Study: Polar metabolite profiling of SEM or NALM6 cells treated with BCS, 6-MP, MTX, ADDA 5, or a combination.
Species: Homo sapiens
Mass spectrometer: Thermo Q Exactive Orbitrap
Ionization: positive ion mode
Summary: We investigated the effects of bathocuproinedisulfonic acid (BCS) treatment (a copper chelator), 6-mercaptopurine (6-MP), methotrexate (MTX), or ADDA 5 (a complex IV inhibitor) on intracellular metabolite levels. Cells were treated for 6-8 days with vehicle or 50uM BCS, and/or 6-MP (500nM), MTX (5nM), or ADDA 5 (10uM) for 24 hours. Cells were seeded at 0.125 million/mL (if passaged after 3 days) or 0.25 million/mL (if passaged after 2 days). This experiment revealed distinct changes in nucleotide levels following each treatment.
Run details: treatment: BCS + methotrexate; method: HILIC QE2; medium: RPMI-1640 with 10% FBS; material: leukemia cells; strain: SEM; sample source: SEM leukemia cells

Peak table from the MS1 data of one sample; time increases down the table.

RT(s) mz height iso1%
538 194.052 2.5e5 -
538 277.092 1.6e5 -
538 438.060 1.4e5 -
538 424.108 1.4e5 -
538 189.051 1.4e5 -
540 391.098 6.6e5 -
540 72.081 5.1e5 -
540 582.989 3.0e5 -
540 379.098 3.0e5 -
540 383.012 2.7e5 -
540 351.103 2.3e5 -
540 410.118 2.2e5 -
540 329.145 2.0e5 -
540 164.067 1.8e5 -
540 262.103 1.4e5 -
540 178.159 1.3e5 -
541 339.108 9.7e5 -
541 248.035 9.2e5 -
541 123.040 3.3e5 -
541 165.066 2.9e5 -
541 229.129 2.9e5 -
541 301.066 2.3e5 -
541 379.087 2.3e5 -
541 237.108 2.1e5 -
541 318.092 1.9e5 -
541 425.129 1.8e5 -
541 202.082 1.5e5 -
541 279.118 1.3e5 -
543 265.111 6.6e5 -
543 419.081 6.1e5 -
543 267.118 3.3e5 -
543 161.096 1.5e5 -
543 144.048 1.4e5 -
543 333.065 1.1e5 -
544 122.071 2.7e5 -
544 175.043 1.7e5 -
544 198.185 1.6e5 -
544 391.134 1.2e5 -
544 191.164 1.2e5 -
546 136.062 7.5e5 -
546 243.097 7.5e5 -
546 686.097 3.4e5 -
546 374.130 3.1e5 -
546 428.036 3.1e5 -
546 542.068 2.2e5 -
546 316.126 1.9e5 -
546 206.066 1.4e5 -
547 437.092 8.3e5 -
547 73.790 5.8e5 -
547 130.041 3.6e5 -
547 314.134 3.3e5 -
547 85.052 2.8e5 -
547 434.080 1.7e5 -
549 123.055 9.6e5 -
549 110.027 5.1e5 -
549 412.098 3.4e5 -
549 73.789 2.0e5 -
550 181.097 6.9e5 -
550 236.076 6.8e5 -
550 169.058 4.4e5 -
550 251.036 3.5e5 -
550 159.113 3.2e5 -
550 789.129 2.8e5 -
550 147.064 2.5e5 -
550 306.264 1.8e5 -
550 80.049 1.8e5 -
550 950.709 1.4e5 -
552 201.051 1.2e6 -
552 147.069 1.1e6 -
552 201.087 9.3e5 -
552 166.098 7.4e5 -
552 130.058 6.8e5 -
552 130.059 6.7e5 -
552 183.040 6.3e5 -
552 147.086 5.6e5 -
552 124.087 3.0e5 -
552 760.583 2.6e5 -
552 108.011 2.4e5 -
552 337.087 2.3e5 -
552 167.049 2.0e5 -
552 246.108 1.8e5 -
553 219.061 1.3e6 -
553 85.052 6.4e5 -
553 153.030 3.7e5 -
553 446.104 2.9e5 -
553 394.078 1.9e5 -
555 451.119 3.0e5 -
555 626.978 2.4e5 -
555 150.128 2.3e5 -
555 391.018 2.2e5 -
555 75.031 1.9e5 -
555 438.096 1.3e5 -
556 144.982 4.2e5 -
556 235.634 2.2e5 -
556 156.066 1.9e5 -
556 72.044 1.4e5 -
557 130.038 3.5e5 -
557 147.091 3.0e5 -
557 456.058 2.2e5 -
557 433.331 2.0e5 -
557 147.055 1.8e5 -
559 209.077 1.4e6 -
559 312.082 3.1e5 -
559 159.029 2.7e5 -
559 269.106 2.2e5 -
559 567.051 1.9e5 -
560 157.061 8.1e5 -
560 178.043 4.9e5 -
560 517.130 4.8e5 -
560 133.056 3.8e5 -
560 473.119 3.5e5 -
560 346.088 2.6e5 -
560 125.076 2.2e5 -
562 311.051 1.4e6 -
562 95.013 1.1e6 -
562 363.114 9.1e5 -
562 365.082 4.9e5 -
562 334.124 4.6e5 -
562 237.006 3.2e5 -
562 463.119 3.1e5 -
562 296.051 3.0e5 -
562 223.071 3.0e5 -
562 394.145 3.0e5 -
562 202.082 2.8e5 -
562 114.055 2.0e5 -
562 305.069 1.8e5 -
562 334.076 1.7e5 -
562 330.092 1.6e5 -
563 227.066 1.4e6 -
563 267.061 1.1e6 -
563 179.045 8.7e5 -
563 447.105 4.6e5 -
563 209.056 4.4e5 -
563 365.105 3.8e5 -
563 377.118 3.6e5 -
563 458.086 3.0e5 -
563 349.087 2.9e5 -
563 222.061 2.9e5 -
563 227.102 2.6e5 -
563 199.072 2.5e5 -
563 428.093 2.2e5 -
563 378.102 1.9e5 -
563 354.103 1.9e5 -
563 244.165 1.8e5 -
563 342.103 1.8e5 -
565 129.018 1.2e6 -
565 194.066 1.2e6 -
565 197.056 1.1e6 -
565 360.061 1.0e6 -
565 378.083 9.0e5 25
565 74.024 8.6e5 -
565 199.021 8.4e5 -
565 493.111 6.3e5 -
565 344.072 6.0e5 -
565 134.058 5.6e5 -
565 368.082 4.1e5 -
565 113.023 4.0e5 -
565 264.084 3.4e5 -
565 434.093 3.4e5 -
565 181.061 3.2e5 -
565 393.114 2.5e5 -
565 323.061 2.4e5 -
565 111.008 2.3e5 -
565 319.063 2.3e5 -
565 380.118 2.2e5 -
565 163.050 2.1e5 -
565 228.050 2.1e5 -
565 309.092 2.0e5 -
565 271.092 2.0e5 -
565 284.029 2.0e5 -
565 204.087 1.9e5 -
565 144.029 1.8e5 -
565 164.085 1.8e5 -
565 155.034 1.6e5 -
566 88.039 1.4e6 -
566 272.087 1.2e6 -
566 351.043 1.1e6 -
566 136.060 1.1e6 -
566 381.113 8.7e5 -
566 90.055 8.4e5 -
566 265.103 8.0e5 -
566 393.102 8.0e5 -
566 375.040 7.1e5 26
566 429.060 6.7e5 -
566 386.119 6.6e5 -
566 382.042 5.6e5 -
566 248.124 5.2e5 -
566 666.132 5.1e5 -
566 146.045 5.0e5 -
566 294.100 4.8e5 -
566 218.066 4.6e5 -
566 431.093 4.2e5 -
566 133.066 3.8e5 -
566 551.073 3.8e5 -
566 176.056 3.7e5 -
566 234.061 3.5e5 -
566 262.103 3.4e5 -
566 214.082 3.3e5 -
566 385.069 3.3e5 -
566 366.102 3.2e5 -
566 352.087 3.2e5 -
566 286.055 3.0e5 -
566 320.061 3.0e5 -
566 474.082 3.0e5 -
566 285.071 2.8e5 -
566 230.027 2.8e5 -
566 415.098 2.8e5 -
566 419.093 2.8e5 -
566 331.077 2.7e5 -
566 332.097 2.7e5 -
566 189.051 2.6e5 -
566 360.092 2.4e5 -
566 344.097 2.4e5 -
566 396.113 2.4e5 -
566 272.076 2.3e5 -
566 289.055 2.3e5 -
566 276.999 2.3e5 -
566 376.087 2.3e5 -
566 365.118 2.3e5 -
566 140.034 2.2e5 -
566 460.119 2.2e5 -
566 124.039 2.1e5 -
566 450.135 2.1e5 -
566 280.102 2.1e5 -
566 146.980 2.0e5 -
566 363.103 2.0e5 -
566 513.146 1.9e5 -
566 205.034 1.9e5 -
566 422.140 1.9e5 -
566 384.090 1.7e5 -
566 198.076 1.5e5 -
566 167.034 1.3e5 -
568 364.124 1.4e6 -
568 239.066 1.4e6 -
568 185.056 1.3e6 -
568 190.071 1.2e6 -
568 364.098 1.2e6 -
568 173.056 1.2e6 -
568 537.042 9.4e5 20
568 361.085 7.8e5 -
568 221.077 7.7e5 -
568 295.113 7.4e5 -
568 134.045 7.3e5 -
568 86.060 7.1e5 -
568 204.044 6.0e5 -
568 306.082 5.9e5 -
568 340.087 5.9e5 -
568 155.045 5.9e5 -
568 259.092 5.6e5 -
568 324.092 5.5e5 -
568 249.072 4.7e5 -
568 220.082 4.7e5 -
568 160.061 4.6e5 -
568 301.053 4.5e5 -
568 346.113 4.5e5 -
568 167.045 4.4e5 -
568 345.043 4.2e5 -
568 170.045 4.1e5 -
568 350.119 3.8e5 -
568 232.043 3.7e5 -
568 164.055 3.6e5 -
568 344.059 3.5e5 -
568 171.029 3.5e5 -
568 318.093 3.4e5 -
568 416.067 3.0e5 -
568 261.071 2.9e5 -
568 400.098 2.8e5 -
568 206.066 2.7e5 -
568 222.097 2.6e5 -
568 424.108 2.5e5 -
568 305.049 2.5e5 -
568 432.125 2.4e5 -
568 258.054 2.4e5 -
568 541.142 2.3e5 -
568 146.165 2.3e5 -
568 124.063 2.2e5 -
568 377.086 2.1e5 -
568 413.064 2.0e5 -
568 187.024 2.0e5 -
568 350.108 2.0e5 -
568 367.098 2.0e5 -
568 113.035 1.8e5 -
568 342.092 1.7e5 -
568 301.102 1.7e5 -
569 231.061 1.4e6 -
569 224.077 1.1e6 -
569 172.061 1.0e6 -
569 178.071 9.7e5 -
569 296.097 9.3e5 -
569 87.044 8.1e5 -
569 316.065 7.2e5 -
569 448.120 6.1e5 -
569 415.081 5.6e5 -
569 246.108 5.0e5 -
569 213.049 3.7e5 -
569 127.039 3.4e5 -
569 101.060 3.3e5 -
569 200.056 3.2e5 -
569 301.066 3.2e5 -
569 312.092 2.8e5 -
569 407.129 2.7e5 -
569 267.118 2.5e5 -
569 452.103 2.4e5 -
569 375.091 2.3e5 -
569 279.090 2.3e5 -
569 204.070 1.9e5 -
571 391.098 1.2e6 15
571 508.110 5.5e5 -
571 423.124 3.1e5 -
571 100.076 3.0e5 -
571 339.071 1.6e5 -
572 203.114 4.4e5 -
572 253.104 2.5e5 -
574 338.119 9.2e5 -
574 355.068 7.6e5 -
574 85.028 6.6e5 -
574 232.093 6.2e5 -
575 149.058 1.2e6 -
575 241.082 1.1e6 -
575 198.051 6.4e5 -
575 139.050 5.9e5 -
575 314.134 2.0e5 -
575 306.264 1.9e5 -
575 118.065 1.3e5 -
575 75.031 1.3e5 -
576 136.064 1.3e6 -
576 76.039 8.3e5 -
576 384.114 4.2e5 -
576 547.152 3.3e5 -
576 89.055 3.2e5 -
576 317.083 2.7e5 -
576 122.071 2.2e5 -
576 368.091 2.0e5 -
578 131.034 1.1e6 -
578 71.072 2.8e5 -
578 170.096 2.3e5 -
578 80.050 2.2e5 -
578 460.203 2.1e5 -
578 153.071 1.8e5 -
578 194.085 1.7e5 -
579 148.056 1.2e6 -
579 110.057 8.8e5 -
579 148.053 8.0e5 -
579 96.044 7.0e5 -
579 148.071 3.7e5 -
579 240.108 3.1e5 -
579 604.060 3.0e5 -
579 584.145 2.5e5 -
579 102.057 2.4e5 -
581 86.096 9.9e5 -
581 216.063 9.3e5 -
581 80.973 4.4e5 -
581 516.152 2.7e5 -
581 150.076 2.7e5 -
581 107.065 2.1e5 -
581 433.331 1.9e5 -
582 71.073 5.5e5 -
582 166.026 3.9e5 -
582 263.054 3.2e5 -
584 389.120 6.2e5 -
584 298.096 4.9e5 -
584 427.106 4.5e5 -
584 264.047 3.2e5 -
584 156.042 3.1e5 -
584 174.128 2.7e5 -
584 388.135 2.5e5 -
584 589.090 2.5e5 -
584 222.029 2.3e5 -
584 242.126 2.0e5 -
584 420.318 2.0e5 -
584 130.087 1.4e5 -
585 237.108 7.7e5 -
585 163.079 5.7e5 -
585 395.161 3.8e5 -
585 90.091 1.6e5 -
585 139.123 1.2e5 -
587 184.098 6.3e5 -
587 368.082 6.2e5 -
587 191.164 2.7e5 -
587 109.076 2.4e5 -
587 343.113 2.1e5 -
587 130.159 1.9e5 -
588 220.082 1.4e6 -
588 184.089 7.6e5 -
588 250.111 3.3e5 -
588 179.082 2.6e5 -
588 213.160 2.3e5 -
588 332.061 2.1e5 -
588 357.140 2.0e5 -
588 275.106 1.5e5 -
588 115.039 1.3e5 -
590 691.137 5.6e5 24
590 710.116 5.0e5 -
590 660.146 3.1e5 -
590 116.034 2.7e5 -
590 146.981 2.1e5 -
590 181.097 1.8e5 -
591 311.051 7.1e5 -
591 159.076 3.2e5 -
591 92.046 2.4e5 -
